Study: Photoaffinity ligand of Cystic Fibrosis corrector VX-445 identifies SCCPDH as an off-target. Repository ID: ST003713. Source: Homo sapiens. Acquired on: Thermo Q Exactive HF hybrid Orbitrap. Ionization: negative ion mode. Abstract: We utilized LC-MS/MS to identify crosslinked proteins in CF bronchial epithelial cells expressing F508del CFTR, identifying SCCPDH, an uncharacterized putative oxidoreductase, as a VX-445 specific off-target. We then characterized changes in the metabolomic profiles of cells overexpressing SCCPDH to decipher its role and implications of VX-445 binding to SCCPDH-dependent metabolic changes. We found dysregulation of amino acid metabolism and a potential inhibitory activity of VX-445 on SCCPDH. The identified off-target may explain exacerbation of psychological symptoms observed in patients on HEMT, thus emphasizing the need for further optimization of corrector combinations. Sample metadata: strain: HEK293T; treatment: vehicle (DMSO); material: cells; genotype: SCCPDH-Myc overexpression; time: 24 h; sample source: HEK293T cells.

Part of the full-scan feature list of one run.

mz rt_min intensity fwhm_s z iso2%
132.867 0.03 1.0e6 4 - -
336.859 0.03 8.8e5 3 1 9
112.985 0.17 2.8e5 10 - -
112.985 0.25 3.0e5 13 - -
132.867 0.26 3.2e5 2 - -
132.867 0.31 3.0e5 2 - -
116.928 0.48 3.2e5 10 - -
112.985 0.49 3.2e5 7 - -
190.928 0.49 3.1e5 39 - -
116.928 0.55 3.2e5 4 - -
116.928 0.60 3.2e5 3 - -
116.928 0.69 3.1e5 3 - -
112.985 1.07 3.4e5 10 - -
87.003 1.17 5.1e5 1 - -
106.041 1.17 3.8e5 1 - -
87.003 1.20 2.2e6 2 - -
375.053 1.21 1.0e6 4 1 6
329.047 1.21 6.3e5 4 - -
196.996 1.21 3.8e5 2 - -
87.003 1.21 3.0e6 4 - -
86.007 1.21 7.0e5 4 - -
293.180 1.23 5.5e5 4 1 4
265.148 1.24 2.3e6 4 1 5
339.200 1.24 9.3e5 4 1 5
325.185 1.27 2.0e6 4 1 5
197.808 1.27 3.7e5 6 - -
195.811 1.27 3.0e5 6 - -
311.169 1.28 2.0e6 4 1 4
297.153 1.30 7.5e5 4 - -
145.051 1.32 4.4e5 3 1 -
242.176 1.35 8.6e5 4 1 -
187.097 1.39 4.0e5 4 1 -
112.985 1.45 1.2e6 1 - -
112.985 1.47 3.6e6 1 - -
573.391 1.47 1.1e6 3 1 5
497.168 1.47 4.3e5 3 1 10
112.985 1.48 4.0e6 2 1 -
248.080 1.49 2.9e5 3 2 -
353.049 1.49 2.9e5 3 1 7
245.094 1.67 6.4e5 7 - -
159.066 1.67 4.5e5 4 1 -
97.066 1.67 3.6e5 4 1 -
103.040 1.73 6.1e5 4 1 -
131.034 1.76 3.3e5 5 - -
247.089 1.76 4.9e5 2 - -
245.093 1.78 1.5e7 4 1 5
244.087 1.78 9.2e5 4 - -
491.195 1.79 1.8e6 3 1 8
246.097 1.79 1.3e6 4 1 6
129.055 1.79 3.7e5 1 - -
129.055 1.81 5.9e5 3 - -
106.041 1.81 3.9e5 2 - -
202.108 1.83 4.9e5 5 1 -
192.066 1.83 5.9e5 4 1 -
129.055 1.85 9.7e5 2 - -
245.895 1.91 6.1e5 1 - -
73.029 1.92 3.0e5 2 - -
117.018 1.92 4.3e6 1 1 -
117.019 1.94 5.6e6 2 - -
73.030 1.94 4.4e5 2 1 -
117.019 1.95 5.3e6 1 - -
129.055 1.97 7.9e5 8 - -
195.906 1.98 4.2e5 4 - -
146.965 1.98 7.2e5 11 - -
243.899 1.98 6.2e6 9 - -
241.899 1.98 2.8e6 7 - -
245.895 1.98 2.4e6 9 - -
247.892 1.98 3.4e5 9 1 27
73.029 1.99 3.2e5 4 - -
195.906 2.00 4.4e5 6 - -
214.880 2.07 4.0e5 13 - -
218.103 2.11 2.1e6 1 - -
190.054 2.11 3.7e5 6 1 5
281.099 2.12 5.9e5 3 1 2
218.103 2.15 3.9e6 5 1 1
133.991 2.15 3.5e5 7 - -
244.100 2.16 3.4e5 5 1 10
205.014 2.17 4.9e5 2 - -
112.985 2.17 3.1e5 13 - -
205.014 2.24 1.1e6 4 - -
159.008 2.24 3.6e5 12 - -
204.017 2.24 7.7e5 5 - -
105.017 2.25 5.1e5 12 - -
205.014 2.26 1.1e6 3 1 -
204.017 2.26 7.7e5 2 1 3
115.039 2.30 3.7e5 12 - -
204.017 2.31 6.6e5 2 - -
205.014 2.34 7.6e5 2 - -
89.024 2.42 8.9e5 1 - -
203.034 2.43 2.8e5 2 1 25
115.020 2.44 8.5e5 2 - -
89.024 2.45 4.0e7 1 1 -
186.045 2.45 3.8e6 1 1 26
89.025 2.46 7.0e7 1 1 -
187.048 2.46 3.4e5 3 - -
115.020 2.47 9.0e5 4 - -
186.045 2.47 5.7e6 2 1 28
89.024 2.48 1.3e8 1 - -
89.024 2.48 1.5e8 1 1 1
89.024 2.49 1.6e8 2 1 1
187.041 2.49 2.2e7 7 - -
186.045 2.49 5.7e6 2 - -
87.009 2.49 3.7e5 8 - -
90.028 2.50 5.6e6 3 - -
179.056 2.50 3.9e5 6 - -
201.038 2.50 7.2e5 16 - -
89.024 2.51 1.6e8 3 1 1
186.045 2.52 4.8e6 5 - -
90.028 2.52 4.7e6 3 - -
91.029 2.55 6.5e5 2 - -
89.024 2.56 1.0e8 2 - -
112.985 2.56 3.7e5 26 - -
89.024 2.57 8.2e7 1 1 -
187.041 2.58 1.1e7 5 - -
90.028 2.58 2.7e6 1 - -
89.024 2.58 8.0e7 1 1 -
243.968 2.58 3.6e5 26 - -
89.024 2.59 6.5e7 1 1 -
115.020 2.60 4.2e5 2 - -
188.045 2.61 5.7e5 4 - -
89.024 2.61 5.8e7 1 1 -
90.028 2.62 1.9e6 1 - -
89.024 2.62 5.4e7 1 1 -
89.024 2.63 6.0e7 2 1 -
112.985 2.65 3.1e5 2 - -
89.024 2.65 4.5e7 3 1 -
129.019 2.65 4.1e5 1 - -
173.009 2.67 1.6e6 5 - -
129.019 2.67 4.8e5 3 1 -
161.045 2.67 3.2e5 6 - -
106.041 2.69 4.4e5 2 - -
89.024 2.70 3.3e7 1 1 -
112.985 2.73 3.1e5 6 - -
89.024 2.74 2.5e7 1 - -
89.024 2.76 2.5e7 2 - -
88.040 2.78 3.3e5 5 - -
89.024 2.78 2.0e7 1 - -
130.050 2.79 1.0e6 5 - -
89.024 2.80 2.0e7 2 - -
112.985 2.80 3.2e5 3 - -
189.057 2.80 4.1e5 3 1 -
89.025 2.82 1.8e7 1 - -
112.985 2.84 3.4e5 3 - -
189.057 2.84 4.3e5 3 - -
201.038 2.84 3.2e5 4 - -
90.028 2.86 5.2e5 1 - -
89.024 2.87 1.5e7 2 1 -
201.038 2.90 4.1e5 5 - -
112.985 2.90 3.4e5 6 - -
189.057 2.90 3.3e5 2 - -
89.024 2.92 1.3e7 2 1 -
89.024 2.93 1.1e7 2 1 -
187.042 2.95 7.3e5 13 - -
89.024 2.96 1.0e7 1 - -
89.024 2.97 1.0e7 1 - -
89.024 3.01 9.0e6 3 - -
112.985 3.06 2.9e5 5 - -
89.024 3.07 8.2e6 3 - -
89.024 3.10 6.6e6 5 - -
89.024 3.20 5.4e6 2 - -
89.024 3.23 4.8e6 1 - -
89.025 3.24 4.9e6 2 - -
89.025 3.26 4.4e6 1 - -
89.024 3.28 4.4e6 1 - -
87.009 3.28 1.0e6 3 - -
89.025 3.29 4.4e6 1 - -
89.025 3.30 4.0e6 1 - -
89.024 3.34 3.8e6 5 - -
87.009 3.37 1.5e6 3 1 1
87.009 3.39 1.5e6 3 - -
89.025 3.40 3.2e6 1 - -
87.009 3.41 1.3e6 2 - -
87.009 3.43 1.1e6 1 - -
87.009 3.43 1.1e6 4 - -
89.024 3.46 3.0e6 2 - -
89.025 3.49 2.9e6 2 - -
89.024 3.50 2.7e6 1 - -
89.025 3.51 2.8e6 1 - -
89.024 3.52 2.7e6 2 - -
89.024 3.54 2.6e6 3 - -
89.024 3.58 2.3e6 1 - -
89.024 3.63 2.2e6 1 - -
89.024 3.66 2.2e6 2 - -
89.025 3.68 2.0e6 1 - -
89.024 3.69 2.1e6 3 - -
89.024 3.73 2.0e6 1 - -
89.025 3.75 2.0e6 2 - -
89.024 3.78 2.0e6 1 - -
89.025 3.79 1.9e6 2 - -
89.024 3.82 2.4e6 3 - -
89.025 3.87 2.9e6 1 - -
89.024 3.88 3.2e6 1 - -
112.985 3.89 6.0e5 14 - -
89.024 3.89 3.1e6 1 - -
89.024 3.90 3.2e6 1 - -
89.024 3.91 3.3e6 2 - -
89.024 3.94 3.5e6 3 - -
112.985 3.94 6.9e5 15 - -
89.025 3.96 3.2e6 2 - -
89.024 3.98 3.6e6 2 - -
146.045 3.99 6.7e5 2 - -
89.024 4.00 3.4e6 2 - -
89.024 4.01 3.6e6 2 - -
132.867 4.01 3.0e5 17 - -
146.045 4.02 1.0e6 3 1 -
89.024 4.05 3.2e6 4 - -
89.024 4.18 1.2e6 2 - -
543.131 4.22 3.4e5 7 - -
162.838 4.26 5.0e5 1 - -
89.024 4.26 1.1e6 3 - -
89.024 4.30 1.0e6 3 - -
193.815 4.30 7.0e5 2 - -
205.839 4.31 6.0e5 2 1 97
125.872 4.31 4.6e5 3 - -
127.870 4.31 2.9e5 3 - -
160.841 4.32 3.5e6 2 - -
162.839 4.32 3.5e6 2 - -
271.062 4.32 4.8e6 12 1 1
92.928 4.33 5.3e5 4 - -
94.925 4.33 3.5e5 2 - -
106.041 4.33 3.0e5 2 - -
307.039 4.33 2.0e6 4 1 33
146.045 4.34 6.1e5 1 - -
92.928 4.34 5.2e5 3 - -
94.925 4.34 3.9e5 1 - -
197.808 4.35 1.5e7 12 - -
195.811 4.35 1.3e7 11 - -
193.815 4.35 7.7e5 3 - -
161.842 4.35 3.1e5 4 - -
134.894 4.36 3.1e5 3 - -
191.075 4.36 2.9e5 2 - -
307.112 4.37 4.3e5 5 1 6
158.846 4.37 4.7e5 6 - -
190.072 4.38 4.8e6 4 1 -
146.045 4.38 1.3e6 3 1 -
89.024 4.38 8.4e5 3 - -
94.925 4.38 3.8e5 9 - -
96.970 4.38 2.9e5 9 - -
198.808 4.39 3.8e5 10 - -
160.841 4.39 6.4e6 4 - -
201.802 4.39 1.6e6 10 - -
193.815 4.39 7.4e5 2 - -
92.928 4.39 3.9e5 3 - -
158.846 4.40 4.2e5 4 - -
134.894 4.40 3.8e5 6 - -
161.842 4.40 3.4e5 11 1 -
164.836 4.41 2.0e6 12 1 9
146.045 4.42 8.1e5 1 - -
132.867 4.42 3.1e5 8 - -
160.841 4.43 7.0e6 3 - -
162.839 4.43 6.7e6 7 - -
255.822 4.43 4.1e6 12 - -
259.816 4.43 1.4e6 12 - -
193.815 4.43 7.6e5 2 - -
219.845 4.43 3.7e5 12 - -
89.024 4.44 7.9e5 4 - -
257.819 4.44 3.9e6 12 - -
146.045 4.44 3.9e5 2 - -
153.868 4.44 3.4e5 2 - -
160.841 4.46 6.1e6 2 - -
201.802 4.46 1.6e6 1 - -
158.846 4.46 3.9e5 4 - -
162.839 4.46 5.8e6 2 - -
198.808 4.47 3.6e5 1 - -
166.836 4.47 3.5e5 13 - -
92.928 4.47 4.2e5 2 - -
164.839 4.48 1.2e6 13 - -
166.834 4.49 4.9e5 13 - -
134.894 4.49 4.8e5 1 - -
197.808 4.49 2.0e7 5 1 48
195.811 4.49 1.6e7 5 - -
201.802 4.49 2.2e6 2 1 8
193.815 4.49 1.0e6 3 - -
153.868 4.49 4.5e5 2 - -
134.894 4.49 3.1e5 2 - -
162.842 4.50 1.4e6 5 - -
201.802 4.51 1.8e6 1 - -
92.928 4.51 6.7e5 1 - -
92.928 4.51 6.1e5 7 - -
94.925 4.52 4.7e5 2 - -
94.925 4.52 4.7e5 4 - -
205.839 4.53 7.3e5 2 - -
207.836 4.53 6.7e5 5 1 31
92.928 4.53 6.0e5 2 - -
125.872 4.53 4.3e5 5 - -
201.802 4.54 1.3e6 1 - -
89.024 4.55 9.0e5 6 - -
89.024 4.59 8.6e5 3 - -
162.839 4.61 1.2e6 2 - -
112.985 4.62 3.1e5 5 - -
89.024 4.64 8.4e5 3 - -
115.003 4.68 3.0e5 2 - -
188.056 4.69 3.3e6 6 1 -
115.003 4.70 3.6e5 4 1 -
89.024 4.73 7.9e5 2 - -
206.101 4.74 6.7e5 2 - -
172.121 4.77 2.3e6 2 - -
89.024 4.77 8.2e5 3 - -
147.029 4.78 4.0e5 3 - -
206.101 4.81 1.3e6 8 1 -
147.029 4.85 7.3e5 5 1 -
112.985 4.85 4.1e5 16 1 -
231.932 4.85 3.6e5 13 - -
172.121 4.85 5.4e6 8 1 1
164.071 4.85 1.6e6 9 - -
171.115 4.86 3.6e5 8 - -
147.029 4.88 6.7e5 4 - -
174.040 4.91 4.4e5 1 - -
130.087 4.91 2.8e5 2 - -
89.024 4.92 7.8e5 4 - -
218.067 4.97 6.5e5 5 1 -
130.087 4.97 4.4e5 6 - -
88.040 4.98 3.0e5 1 - -
174.040 4.99 1.5e7 3 1 1
130.050 5.00 8.8e5 4 1 -
88.040 5.00 4.0e5 2 1 -
174.040 5.01 1.5e7 3 1 -
371.071 5.02 3.3e5 5 1 -
88.040 5.03 3.3e5 3 - -
128.035 5.06 3.3e5 1 - -
128.035 5.09 1.4e6 2 - -
128.035 5.13 4.0e6 1 1 1
128.035 5.18 2.0e6 2 - -
89.024 5.22 7.3e5 3 - -
89.024 5.24 6.7e5 1 - -
112.985 5.24 4.5e5 5 1 -
146.045 5.24 7.9e5 1 - -
130.087 5.26 6.1e5 6 - -
146.045 5.27 2.3e6 2 1 1
89.024 5.28 6.7e5 4 - -
128.959 5.30 6.3e5 1 - -
128.959 5.32 2.3e6 1 - -
128.959 5.34 5.5e6 1 - -
130.957 5.34 5.2e5 1 - -
128.959 5.38 1.6e7 2 - -
89.024 5.39 5.3e5 1 - -
634.727 5.40 4.0e5 5 1 26
800.653 5.40 5.3e5 6 1 73
718.689 5.40 4.0e5 6 1 -
548.767 5.40 1.5e6 5 1 43
716.691 5.40 6.5e5 6 - -
89.024 5.40 5.4e5 2 - -
128.959 5.41 2.1e7 5 1 8
296.882 5.41 3.3e6 5 1 23
380.844 5.41 3.2e6 5 1 28
464.805 5.41 1.9e6 5 1 37
212.921 5.41 1.2e6 6 - -
632.729 5.41 9.1e5 5 1 -
884.615 5.41 3.4e5 7 - -
129.962 5.41 4.8e5 6 - -
886.613 5.42 3.6e5 7 - -
128.959 5.45 1.3e7 2 - -
89.024 5.45 6.0e5 7 - -
148.043 5.50 3.1e5 4 1 -
128.959 5.53 9.3e5 3 - -
89.024 5.56 5.9e5 2 - -
89.024 5.59 6.8e5 2 - -
152.119 5.62 7.5e5 2 - -
217.083 5.62 6.1e5 4 1 1
231.062 5.62 9.7e5 4 1 1
215.160 5.63 2.4e6 4 1 1
152.119 5.63 8.2e5 3 1 -
261.073 5.64 1.1e6 4 1 -
303.084 5.64 1.1e6 4 1 1
320.062 5.66 1.1e6 4 1 2
302.052 5.66 3.0e5 4 1 -
100.933 5.67 3.9e5 2 - -
112.985 5.67 4.8e5 11 - -
116.928 5.67 2.8e5 2 - -
89.024 5.69 5.8e5 3 - -
112.985 5.71 5.0e5 2 - -
89.024 5.74 5.8e5 2 - -
112.985 5.74 5.1e5 3 - -
89.024 5.78 5.4e5 2 - -
89.025 5.82 5.8e5 2 - -
89.024 5.87 6.2e5 3 - -
89.024 5.90 6.2e5 11 - -
89.024 5.93 6.2e5 2 - -
180.066 5.94 8.6e5 7 1 -
112.985 5.96 1.1e6 1 - -
248.054 5.96 3.3e5 7 - -
112.985 5.98 2.3e6 2 - -
112.985 6.00 3.4e6 1 - -
112.985 6.01 5.3e6 1 - -
112.985 6.03 7.3e6 1 - -
112.985 6.06 1.1e7 2 - -
248.960 6.08 1.3e6 4 - -
180.973 6.08 9.7e5 4 - -
112.985 6.10 1.5e7 4 1 -
588.899 6.12 6.2e5 11 1 -
656.887 6.12 4.7e5 11 1 -
724.875 6.12 4.2e5 10 - -
112.985 6.12 1.5e7 2 1 1
248.960 6.12 1.7e6 5 - -
180.973 6.12 1.3e6 5 1 2
452.923 6.12 1.0e6 11 - -
316.948 6.13 1.6e6 8 1 -
384.936 6.13 1.1e6 10 - -
520.911 6.13 7.5e5 11 - -
792.862 6.13 2.9e5 10 1 -
